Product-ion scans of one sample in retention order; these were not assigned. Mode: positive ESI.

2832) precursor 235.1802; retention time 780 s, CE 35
86.0595; 100
87.0614; 5

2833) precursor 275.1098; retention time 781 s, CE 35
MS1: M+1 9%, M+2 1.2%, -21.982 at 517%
112.9887; 7
144.8773; 4
154.9127; 4
185.0826; 100
195.1022; 7
201.9830; 4
219.9490; 13
229.1103; 18
230.2248; 6
233.9366; 8
239.2282; 10
247.0321; 10
257.0490; 40
265.1240; 8

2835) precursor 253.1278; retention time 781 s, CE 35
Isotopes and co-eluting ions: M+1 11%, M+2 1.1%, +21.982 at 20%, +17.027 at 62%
85.0857; 9
91.0837; 10
97.0435; 3
127.0168; 11
145.0551; 36
157.1167; 5
162.9743; 100
168.9873; 6
199.0323; 23
216.8805; 21
234.9589; 5

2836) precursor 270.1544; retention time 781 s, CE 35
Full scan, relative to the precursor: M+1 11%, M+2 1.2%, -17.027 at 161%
252.8339; 100

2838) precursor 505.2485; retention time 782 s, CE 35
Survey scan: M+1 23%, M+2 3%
162.9890; 5
199.0334; 2
252.8693; 100
307.0837; 4
324.7459; 9
372.3211; 5
413.8820; 2
414.6973; 23
438.1736; 2
468.8261; 2

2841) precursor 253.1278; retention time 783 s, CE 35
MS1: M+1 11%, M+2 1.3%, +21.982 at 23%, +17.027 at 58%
85.0110; 8
91.0755; 10
97.0595; 3
127.0265; 11
144.9787; 40
157.0747; 5
162.8967; 100
169.0970; 8
198.9325; 24
217.0334; 16
234.9985; 5

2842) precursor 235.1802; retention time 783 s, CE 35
86.0508; 100
87.0513; 6

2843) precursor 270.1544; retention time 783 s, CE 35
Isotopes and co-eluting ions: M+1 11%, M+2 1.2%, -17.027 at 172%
252.8531; 100

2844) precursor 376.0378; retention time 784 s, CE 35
307.9677; 100

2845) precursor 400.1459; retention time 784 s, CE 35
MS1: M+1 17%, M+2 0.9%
136.0808; 100
268.1138; 78

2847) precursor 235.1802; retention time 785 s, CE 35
86.0412; 100
87.0658; 6

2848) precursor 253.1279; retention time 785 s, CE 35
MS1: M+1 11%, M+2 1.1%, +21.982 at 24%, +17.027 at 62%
85.0892; 8
90.8781; 13
97.1076; 3
127.0512; 13
144.9738; 39
157.0557; 4
162.8610; 100
168.9882; 9
198.9469; 28
216.9350; 17
234.7562; 6

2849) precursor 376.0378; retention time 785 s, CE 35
307.9497; 100
308.9204; 6

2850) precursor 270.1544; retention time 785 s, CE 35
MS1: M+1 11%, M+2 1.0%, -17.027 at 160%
252.2406; 13
252.9457; 100

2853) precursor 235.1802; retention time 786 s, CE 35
86.0534; 100
87.0411; 5

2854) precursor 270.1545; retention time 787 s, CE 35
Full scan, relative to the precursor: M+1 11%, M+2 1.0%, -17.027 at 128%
252.3502; 22
252.9567; 100

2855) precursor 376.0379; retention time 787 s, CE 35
307.9230; 100
309.0344; 7

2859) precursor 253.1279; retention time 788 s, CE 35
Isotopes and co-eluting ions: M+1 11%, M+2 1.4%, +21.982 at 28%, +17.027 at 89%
85.0141; 8
91.0401; 9
96.9737; 2
127.0370; 14
144.9740; 37
157.0770; 3
162.8861; 100
168.9990; 9
198.9628; 29
216.9536; 11
235.1422; 4

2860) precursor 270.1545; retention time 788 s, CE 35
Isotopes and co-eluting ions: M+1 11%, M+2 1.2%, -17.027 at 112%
252.8545; 100

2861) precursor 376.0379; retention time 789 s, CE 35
307.9688; 100
308.9314; 5

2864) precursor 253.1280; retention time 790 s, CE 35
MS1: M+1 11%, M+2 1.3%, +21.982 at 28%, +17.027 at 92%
85.0750; 8
90.8876; 12
127.0727; 13
145.0811; 35
157.0971; 3
162.8967; 100
168.9384; 8
199.0369; 31
217.0195; 11
235.0458; 6

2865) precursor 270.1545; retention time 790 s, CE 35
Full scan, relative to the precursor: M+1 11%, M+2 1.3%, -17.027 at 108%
252.8739; 100

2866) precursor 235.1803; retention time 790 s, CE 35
86.0416; 100
87.1043; 5

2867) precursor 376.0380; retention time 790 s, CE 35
307.9309; 100
308.9424; 7

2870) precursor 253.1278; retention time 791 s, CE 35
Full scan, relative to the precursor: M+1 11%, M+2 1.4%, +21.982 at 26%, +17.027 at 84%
85.0264; 9
90.9573; 14
97.0876; 3
127.0302; 16
144.9257; 44
157.0621; 3
162.9766; 100
169.0118; 11
199.1384; 29
216.8671; 17
235.0547; 6

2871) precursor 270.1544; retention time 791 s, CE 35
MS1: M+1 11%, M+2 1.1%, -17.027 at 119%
252.8880; 100

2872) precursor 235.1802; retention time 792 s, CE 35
86.0691; 100
87.0381; 5

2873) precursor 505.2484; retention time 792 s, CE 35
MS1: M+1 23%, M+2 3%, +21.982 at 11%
163.0041; 5
199.0414; 3
252.8709; 100
324.8364; 11
342.2384; 5
342.8769; 2
413.9525; 6
414.7912; 22

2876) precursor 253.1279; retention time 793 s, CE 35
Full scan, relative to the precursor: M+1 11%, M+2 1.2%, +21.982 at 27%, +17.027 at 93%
84.9973; 7
90.8849; 11
97.1308; 2
127.1194; 13
145.0007; 36
157.1296; 3
162.8974; 100
169.1245; 8
198.9790; 30
217.0212; 11
235.1036; 5

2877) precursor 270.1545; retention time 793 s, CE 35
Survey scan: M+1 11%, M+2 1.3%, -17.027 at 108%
252.2990; 14
252.9100; 100

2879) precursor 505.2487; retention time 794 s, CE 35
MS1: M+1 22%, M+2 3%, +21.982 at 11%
162.9806; 5
199.0746; 2
252.8443; 100
324.9318; 9
342.1392; 2
342.7691; 4
414.7442; 24

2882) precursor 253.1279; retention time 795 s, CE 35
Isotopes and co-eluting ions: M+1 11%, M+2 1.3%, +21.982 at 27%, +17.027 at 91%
84.9639; 8
90.9202; 13
97.1136; 2
127.0059; 13
144.9903; 42
157.0671; 3
162.8660; 100
169.0390; 10
198.9481; 31
216.8855; 13
235.0576; 6

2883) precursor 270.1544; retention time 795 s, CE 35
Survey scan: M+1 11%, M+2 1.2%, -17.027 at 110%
252.8458; 100

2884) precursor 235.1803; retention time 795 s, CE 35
86.0448; 100
87.1136; 6

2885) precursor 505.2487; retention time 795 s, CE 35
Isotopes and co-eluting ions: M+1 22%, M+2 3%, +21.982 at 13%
163.1202; 5
199.1924; 3
217.1227; 2
252.2888; 12
253.0623; 100
324.9558; 14
375.0441; 3
414.0929; 6
414.8276; 26

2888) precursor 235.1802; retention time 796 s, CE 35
86.0521; 100
87.0497; 5

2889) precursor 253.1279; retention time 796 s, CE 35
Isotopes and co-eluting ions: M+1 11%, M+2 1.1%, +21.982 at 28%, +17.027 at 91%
85.0027; 9
90.9316; 13
97.1190; 2
127.0127; 16
145.0002; 42
157.0842; 3
162.9642; 100
169.0790; 11
195.2414; 2
199.0485; 32
207.0143; 2
216.2478; 3
216.9370; 15
235.0983; 6

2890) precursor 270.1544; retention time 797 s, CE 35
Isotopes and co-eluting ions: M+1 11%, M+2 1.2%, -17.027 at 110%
252.8513; 100

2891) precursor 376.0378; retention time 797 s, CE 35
307.9969; 100
309.0163; 5

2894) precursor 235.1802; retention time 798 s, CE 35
86.0435; 100
87.0558; 5

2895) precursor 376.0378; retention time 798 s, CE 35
307.9677; 100
308.9464; 5

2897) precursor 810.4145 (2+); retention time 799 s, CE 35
666.0485; 23
679.8730; 50
680.5805; 39
722.6055; 20
728.1028; 9
736.3829; 100
737.0367; 73
787.8265; 12
788.5249; 14
793.2111; 12
1065.3901; 12
1164.4216; 30
1165.4785; 18
1221.5292; 14

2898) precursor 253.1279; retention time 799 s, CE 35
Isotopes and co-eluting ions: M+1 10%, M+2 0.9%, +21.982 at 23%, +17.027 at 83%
91.0377; 10
120.1514; 11
127.1273; 17
145.0124; 21
162.9172; 100
181.2236; 11
197.0667; 50
198.8400; 29
207.1782; 58
209.1827; 20
212.0959; 23
217.1094; 26
233.0632; 10
235.2472; 97

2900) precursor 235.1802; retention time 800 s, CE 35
86.0568; 100
87.0978; 6

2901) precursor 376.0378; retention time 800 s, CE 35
307.9387; 100
309.0595; 4

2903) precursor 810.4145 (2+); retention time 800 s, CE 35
666.0984; 23
679.8619; 53
680.5494; 36
722.5997; 22
736.3874; 100
737.0097; 67
787.9211; 15
788.6273; 15
793.1361; 10
1065.4077; 12
1164.4458; 27
1165.4644; 15
1221.5227; 12
1222.5757; 9

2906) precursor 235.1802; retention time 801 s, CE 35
86.0599; 100
87.0346; 6

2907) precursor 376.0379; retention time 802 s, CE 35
307.9285; 100
308.9656; 7

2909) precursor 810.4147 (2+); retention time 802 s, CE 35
666.0704; 14
680.0276; 47
681.0021; 7
722.5530; 11
727.6871; 4
736.6330; 100
788.0695; 14
793.1841; 5
1065.4346; 9
1066.4686; 5
1164.4839; 16
1165.5114; 9
1221.5081; 7
1222.5892; 4

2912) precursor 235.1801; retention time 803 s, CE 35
86.0633; 100
87.0620; 5

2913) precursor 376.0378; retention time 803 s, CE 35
307.9105; 100
309.0422; 6

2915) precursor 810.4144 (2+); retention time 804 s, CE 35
666.0731; 24
679.7248; 51
680.5932; 53
722.3773; 14
723.0244; 12
736.2825; 94
736.9932; 100
787.7501; 16
788.5541; 19
793.5004; 11
1065.3784; 14
1164.4026; 35
1165.4856; 18
1221.5466; 11

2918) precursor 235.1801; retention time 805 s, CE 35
86.0753; 100
87.0625; 6

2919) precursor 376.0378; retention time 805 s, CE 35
307.9258; 100
308.9919; 6

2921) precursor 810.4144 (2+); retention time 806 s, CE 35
665.8368; 8
666.5419; 8
679.8792; 36
680.5662; 24
722.6154; 14
736.5140; 100
737.4487; 15
788.1199; 18
793.6844; 6
1065.4062; 9
1164.4601; 19
1165.4666; 11
1221.4868; 9
1222.4780; 6

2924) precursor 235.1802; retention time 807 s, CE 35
86.0823; 100
87.1141; 5

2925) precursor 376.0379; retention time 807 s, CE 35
307.9576; 100
308.9426; 8

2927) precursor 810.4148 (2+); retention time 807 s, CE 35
666.0453; 19
679.8653; 54
680.5413; 37
722.5876; 20
736.3401; 100
737.0647; 69
788.1121; 28
793.0329; 9
794.0369; 8
1065.4700; 13
1164.5195; 29
1165.4713; 16
1221.4551; 10
1222.4991; 10

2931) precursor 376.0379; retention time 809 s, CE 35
307.9064; 100
309.0129; 7

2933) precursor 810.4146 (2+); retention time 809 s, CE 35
665.8483; 15
666.5645; 13
680.0233; 83
680.9670; 14
722.3457; 12
723.1287; 11
736.2671; 100
737.0207; 78
788.0706; 29
793.2301; 12
1065.4116; 16
1164.4700; 33
1165.5144; 18
1221.5168; 14

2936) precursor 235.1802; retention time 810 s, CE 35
86.0330; 100
87.0516; 6

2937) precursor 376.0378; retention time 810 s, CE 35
307.9482; 100
308.9915; 6

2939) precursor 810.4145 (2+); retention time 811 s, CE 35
665.8723; 12
666.4877; 9
679.7923; 46
680.5328; 43
722.6557; 22
736.3761; 100
737.0245; 72
788.0528; 25
793.1578; 13
1065.3597; 13
1164.5084; 29
1165.5103; 15
1221.5089; 11
1222.5393; 9

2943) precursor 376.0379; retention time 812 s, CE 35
307.9531; 100
308.9958; 4

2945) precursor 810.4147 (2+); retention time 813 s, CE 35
666.0724; 14
679.7820; 30
680.5488; 27
722.5946; 12
736.5685; 100
737.4080; 13
787.7636; 11
788.5925; 10
793.1721; 6
794.0129; 5
1065.3375; 8
1164.4795; 17
1165.4788; 11
1221.4674; 8

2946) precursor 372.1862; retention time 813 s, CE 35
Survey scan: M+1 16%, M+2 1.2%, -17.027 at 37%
128.9649; 8
147.0080; 7
164.1218; 8
164.9917; 3
209.0264; 5
253.9872; 5
255.0190; 7
271.8478; 6
272.7868; 32
290.7836; 4
307.2059; 2
309.1282; 75
354.2840; 44
355.0200; 100

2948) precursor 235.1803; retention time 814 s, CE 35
86.0574; 100
87.1460; 5

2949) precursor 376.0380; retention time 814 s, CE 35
307.9312; 100
309.0304; 8

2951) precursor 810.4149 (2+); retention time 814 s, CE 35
666.0253; 24
679.8298; 57
680.6460; 47
722.5970; 23
727.8319; 9
736.3183; 100
737.0104; 98
787.8190; 16
788.5582; 16
1065.4668; 15
1164.4324; 35
1165.6050; 19
1221.4724; 13
1222.4653; 10

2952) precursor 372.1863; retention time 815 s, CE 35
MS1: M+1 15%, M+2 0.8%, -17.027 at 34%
129.0013; 7
146.9318; 4
163.9923; 18
164.8769; 6
209.0219; 11
210.1089; 4
253.7331; 6
254.8901; 10
271.8209; 5
272.8238; 34
309.0842; 86
318.8300; 7
354.3540; 81
355.1299; 100

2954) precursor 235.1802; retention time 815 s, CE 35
86.0856; 100
87.1009; 4

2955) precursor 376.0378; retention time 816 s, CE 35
307.9419; 100
308.9357; 4

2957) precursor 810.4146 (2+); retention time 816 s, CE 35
665.8307; 21
666.7377; 12
679.8012; 53
680.6391; 48
722.6105; 23
736.2772; 100
736.9998; 98
788.1158; 29
793.7087; 10
1065.4141; 12
1066.4779; 11
1164.5339; 37
1165.5199; 21
1221.4957; 17

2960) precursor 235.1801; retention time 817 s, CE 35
86.0392; 100
87.1194; 6

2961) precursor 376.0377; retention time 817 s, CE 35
307.9424; 100
309.0333; 8

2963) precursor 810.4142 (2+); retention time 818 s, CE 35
665.8332; 11
666.6295; 8
680.2355; 57
722.5849; 14
727.7642; 5
735.9764; 5
736.6141; 100
737.4850; 11
788.0518; 17
1065.4385; 9
1164.5018; 20
1165.4878; 12
1221.5015; 8
1222.5454; 6

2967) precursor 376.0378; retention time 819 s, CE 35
307.9261; 100
308.9999; 5

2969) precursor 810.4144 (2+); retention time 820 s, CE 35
665.8089; 8
666.5676; 8
679.8376; 34
680.6089; 24
722.6337; 13
736.5244; 100
737.4379; 16
788.0623; 17
793.4230; 10
1065.4851; 8
1164.4432; 19
1165.5131; 12
1221.5283; 9
1222.5457; 6

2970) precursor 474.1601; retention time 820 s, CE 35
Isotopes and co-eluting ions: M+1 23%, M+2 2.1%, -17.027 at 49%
312.3099; 2
342.1124; 3
420.8056; 11
438.3331; 61
439.0444; 100
455.3932; 5

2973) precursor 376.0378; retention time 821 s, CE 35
307.9354; 100
308.8904; 8

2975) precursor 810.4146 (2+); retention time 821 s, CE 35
665.8528; 9
666.5154; 13
679.8450; 54
680.5652; 43
722.3317; 12
723.0919; 11
736.3885; 100
737.0543; 73
788.1221; 26
793.2486; 9
1065.4634; 14
1164.4481; 27
1165.4602; 16
1221.5242; 14

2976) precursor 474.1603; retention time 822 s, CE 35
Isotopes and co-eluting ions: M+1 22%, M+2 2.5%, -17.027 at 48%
293.1776; 2
421.0746; 14
438.2402; 31
438.8444; 100
455.9881; 14
456.8659; 74

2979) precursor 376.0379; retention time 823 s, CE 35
307.9479; 100
308.8962; 6

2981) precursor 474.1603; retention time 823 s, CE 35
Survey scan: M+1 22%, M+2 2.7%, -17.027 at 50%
420.9544; 6
438.2131; 31
438.9081; 100
456.0163; 15
456.7904; 58

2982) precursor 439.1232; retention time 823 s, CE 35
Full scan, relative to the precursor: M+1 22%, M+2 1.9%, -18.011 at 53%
213.1994; 3
277.2021; 3
359.0326; 3
420.9857; 100

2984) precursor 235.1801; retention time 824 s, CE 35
86.0439; 100
87.0554; 5

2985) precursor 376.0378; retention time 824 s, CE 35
307.9213; 100
308.9478; 5

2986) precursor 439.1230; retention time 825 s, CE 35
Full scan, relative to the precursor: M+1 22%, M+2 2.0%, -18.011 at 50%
420.9133; 100

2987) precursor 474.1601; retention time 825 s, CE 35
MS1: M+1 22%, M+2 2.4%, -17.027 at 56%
420.9226; 6
438.1712; 20
438.8564; 100
456.1085; 18
456.7905; 53

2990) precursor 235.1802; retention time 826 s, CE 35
86.0428; 100
87.0517; 5

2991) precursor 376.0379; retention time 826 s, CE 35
307.9785; 100
308.9529; 6

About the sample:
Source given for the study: Cucurbita maxima
MS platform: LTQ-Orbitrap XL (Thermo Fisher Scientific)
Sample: treatment: raw; isolate: KDRI2022_SE67_CM0001; tissue: fruit
Project: LC-MS analysis of boiled squash
